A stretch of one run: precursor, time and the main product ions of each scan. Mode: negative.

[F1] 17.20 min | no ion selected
748.31:999 / 331.50:599 / 301.18:285 / 576.57:285 / 646.75:228 / 357.78:200 / 486.36:143 / 717.50:114 / 760.71:86

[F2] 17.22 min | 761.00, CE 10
409.23:999 / 410.17:663 / 391.17:604 / 674.40:588 / 760.84:361 / 153.04:353 / 412.87:353 / 740.56:336 / 437.18:311 / 664.64:311 / 255.21:302 / 335.00:302 / 435.25:285 / 538.98:285 / 417.14:277 / 402.93:269 / 419.30:269 / 577.00:269

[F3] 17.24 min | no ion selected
318.64:999 / 824.00:799 / 378.50:599 / 314.15:500 / 690.85:500 / 694.33:500 / 761.36:500

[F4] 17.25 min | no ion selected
445.00:999 / 324.82:666 / 334.43:666 / 531.09:533 / 716.40:466

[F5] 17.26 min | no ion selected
358.87:999 / 404.88:355 / 540.75:333 / 383.14:266 / 459.57:222 / 468.25:178 / 300.12:133 / 807.15:111 / 419.50:89 / 426.71:67 / 761.71:67 / 313.50:44 / 491.50:44

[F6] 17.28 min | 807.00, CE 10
332.99:999 / 617.05:874 / 452.80:749 / 562.98:749 / 494.94:649 / 379.02:599 / 407.08:599 / 410.89:599 / 580.03:599 / 299.14:549 / 448.91:524 / 487.90:524 / 353.00:500 / 627.07:500 / 351.30:450 / 402.97:450 / 473.92:450 / 582.80:450

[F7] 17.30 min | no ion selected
359.07:999 / 379.00:874 / 523.50:333 / 674.00:333 / 314.71:250 / 318.00:166 / 322.00:166 / 340.00:166 / 450.71:125

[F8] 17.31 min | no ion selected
359.24:999 / 342.60:856 / 403.50:856 / 606.60:856 / 507.71:428

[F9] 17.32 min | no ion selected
417.86:999 / 363.29:818 / 455.25:726 / 548.00:363

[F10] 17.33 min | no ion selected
379.25:999 / 342.60:749 / 321.71:375

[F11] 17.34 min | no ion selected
491.88:999 / 358.50:666

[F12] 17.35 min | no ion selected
360.31:999 / 383.29:599 / 400.73:480 / 664.40:480 / 425.40:240 / 532.36:200 / 320.20:160 / 418.80:160

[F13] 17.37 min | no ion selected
691.00:999 / 359.00:666 / 321.40:444 / 342.86:444 / 350.00:296 / 399.12:222

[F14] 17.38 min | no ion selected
339.53:999 / 358.29:350 / 387.50:200

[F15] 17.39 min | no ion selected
319.80:999 / 354.00:510 / 359.50:340 / 339.67:255 / 484.43:213 / 334.00:170 / 544.50:85

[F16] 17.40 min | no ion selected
335.40:999 / 397.57:624 / 358.75:437 / 323.64:312 / 362.80:250 / 779.29:187

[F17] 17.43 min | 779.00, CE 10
778.88:999 / 303.04:903 / 534.88:864 / 329.05:749 / 348.90:749 / 718.80:749 / 614.91:711 / 319.05:692 / 549.02:672 / 470.89:653 / 758.85:634 / 634.97:615 / 597.01:596 / 414.89:577 / 522.91:557 / 432.97:519 / 564.88:519 / 738.93:519

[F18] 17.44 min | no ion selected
314.00:999 / 571.40:999 / 588.60:999 / 422.43:833 / 468.75:666 / 358.44:500 / 344.00:333

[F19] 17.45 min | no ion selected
387.33:999 / 358.76:531 / 407.50:125

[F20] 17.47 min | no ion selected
359.00:999 / 387.00:624 / 414.00:333 / 323.29:125

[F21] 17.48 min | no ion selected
465.00:999 / 359.64:638 / 533.88:361 / 301.60:194 / 405.71:166 / 440.60:166 / 702.60:166 / 320.29:83 / 427.71:83

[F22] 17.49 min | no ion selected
377.22:999

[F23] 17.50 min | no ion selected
334.00:999 / 302.00:666 / 378.75:666 / 444.60:500 / 388.50:166

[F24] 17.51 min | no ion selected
406.00:999 / 491.85:624 / 536.64:624 / 496.29:375

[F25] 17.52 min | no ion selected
321.00:999 / 398.00:444 / 436.60:333 / 358.50:111

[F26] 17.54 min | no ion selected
314.85:999

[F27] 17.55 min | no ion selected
335.00:999 / 532.24:333 / 716.80:190 / 378.50:95

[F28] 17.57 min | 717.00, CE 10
716.86:999 / 512.90:599 / 464.90:527 / 423.05:490 / 424.89:472 / 650.73:472 / 387.04:454 / 593.10:436 / 573.00:418 / 408.89:400 / 355.35:381 / 696.90:381 / 432.89:363 / 485.00:363 / 524.87:363 / 468.96:345 / 336.95:291 / 452.92:291

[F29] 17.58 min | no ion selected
453.00:999 / 302.50:666 / 343.25:380 / 531.33:380 / 386.64:238 / 488.71:143

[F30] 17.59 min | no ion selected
420.00:999 / 677.00:856 / 646.43:476 / 444.60:428 / 709.76:333 / 344.00:190 / 366.00:190 / 442.00:190 / 395.50:95

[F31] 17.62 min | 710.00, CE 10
709.95:999 / 669.85:626 / 340.12:542 / 392.95:508 / 650.00:508 / 503.98:440 / 457.95:390 / 567.86:372 / 462.85:356 / 588.90:356 / 324.02:339 / 441.91:339 / 611.97:339 / 325.05:305 / 392.04:305 / 420.85:305 / 425.88:305 / 565.95:305

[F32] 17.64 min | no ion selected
338.71:999 / 401.57:476 / 586.82:476 / 424.60:285 / 471.50:190

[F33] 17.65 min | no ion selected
427.40:999 / 359.00:954 / 387.25:409 / 447.25:363

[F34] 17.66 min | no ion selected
358.57:999 / 304.00:235 / 338.91:235 / 531.40:176 / 386.64:147

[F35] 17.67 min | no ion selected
402.36:999 / 725.00:500 / 339.00:333 / 358.50:333 / 530.25:333 / 511.40:291 / 335.40:250

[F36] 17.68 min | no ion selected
398.24:999 / 339.33:806 / 428.75:258 / 778.00:258 / 358.36:161 / 314.50:129 / 445.29:97 / 487.71:97 / 303.50:64

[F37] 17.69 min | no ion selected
488.00:999 / 427.58:749 / 761.71:250 / 778.29:250

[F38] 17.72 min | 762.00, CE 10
557.92:999 / 537.95:771 / 459.94:742 / 443.98:714 / 384.88:685 / 577.88:685 / 701.88:685 / 536.00:571 / 761.84:571 / 301.01:514 / 374.00:514 / 460.85:514 / 463.85:514 / 519.90:514 / 597.89:485 / 550.11:428 / 366.88:400 / 344.99:342

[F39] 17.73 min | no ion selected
315.50:999 / 776.00:699 / 406.12:666 / 358.17:300 / 324.00:266 / 577.60:200 / 341.50:133

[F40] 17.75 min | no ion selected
320.60:999 / 339.00:888 / 359.14:666 / 398.68:611 / 314.67:444 / 380.00:222

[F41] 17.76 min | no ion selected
358.86:999 / 448.43:908 / 404.17:818 / 320.00:726 / 532.12:545 / 338.85:454 / 462.50:363

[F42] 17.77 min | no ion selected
339.14:999 / 358.90:624 / 445.00:500 / 425.25:333 / 349.24:291 / 326.60:250 / 404.60:250 / 386.50:83

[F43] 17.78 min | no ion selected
480.75:999 / 383.80:500

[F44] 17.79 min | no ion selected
387.00:999 / 513.90:761 / 315.50:380 / 362.09:380 / 342.76:333 / 333.15:238 / 367.80:190 / 427.29:143 / 508.29:143

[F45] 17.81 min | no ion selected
417.40:999 / 359.40:583 / 319.29:500 / 386.60:500 / 502.60:500 / 478.64:416 / 450.80:333 / 487.50:333 / 345.29:250

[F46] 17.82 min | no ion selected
491.00:999 / 435.00:533 / 301.60:466 / 321.40:400 / 402.00:266

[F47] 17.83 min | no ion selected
429.91:999 / 358.88:728 / 397.00:458 / 304.82:208 / 342.60:125 / 404.50:125 / 509.40:125 / 717.00:83

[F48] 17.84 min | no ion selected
358.83:999 / 575.50:592 / 384.00:444 / 483.40:444 / 301.60:259 / 318.50:259 / 436.50:74

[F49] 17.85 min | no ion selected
469.18:999 / 346.00:899 / 318.36:500 / 436.00:400

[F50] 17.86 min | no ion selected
359.18:999 / 321.08:605 / 465.00:545 / 472.25:454 / 398.75:242 / 421.40:182 / 611.60:182 / 314.36:151

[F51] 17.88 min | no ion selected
399.55:999 / 358.74:742 / 384.70:429 / 391.40:171 / 405.50:114 / 301.71:86 / 427.71:86

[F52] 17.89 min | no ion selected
433.75:999 / 565.25:999 / 385.67:932 / 336.00:533 / 314.60:400 / 399.40:400 / 362.50:266 / 470.50:133

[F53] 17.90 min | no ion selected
339.10:999 / 483.31:874 / 314.00:749 / 320.00:749 / 358.50:687 / 423.57:624 / 512.00:562 / 669.00:562 / 463.25:500 / 419.00:250 / 531.29:187

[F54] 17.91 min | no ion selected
358.00:999 / 464.50:571 / 398.88:285 / 532.50:95

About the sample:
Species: Mus musculus
Acquired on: ABI Sciex 5500 QTrap
Study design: Lipidomics of mouse embryonic lenses at E18.5 comparing Gpx4 knockout with wild type to test how GPX4 loss affects phospholipids and oxidized phospholipids. Four pooled lens samples per genotype were each acquired with three scan types.
Time: embryonic day 18.5
Genotype: Gpx4 knockout
Material: embryonic eye lens
Method: precursor scan 255, negative mode, C18
This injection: sample source: Eye lens tissue
Dataset: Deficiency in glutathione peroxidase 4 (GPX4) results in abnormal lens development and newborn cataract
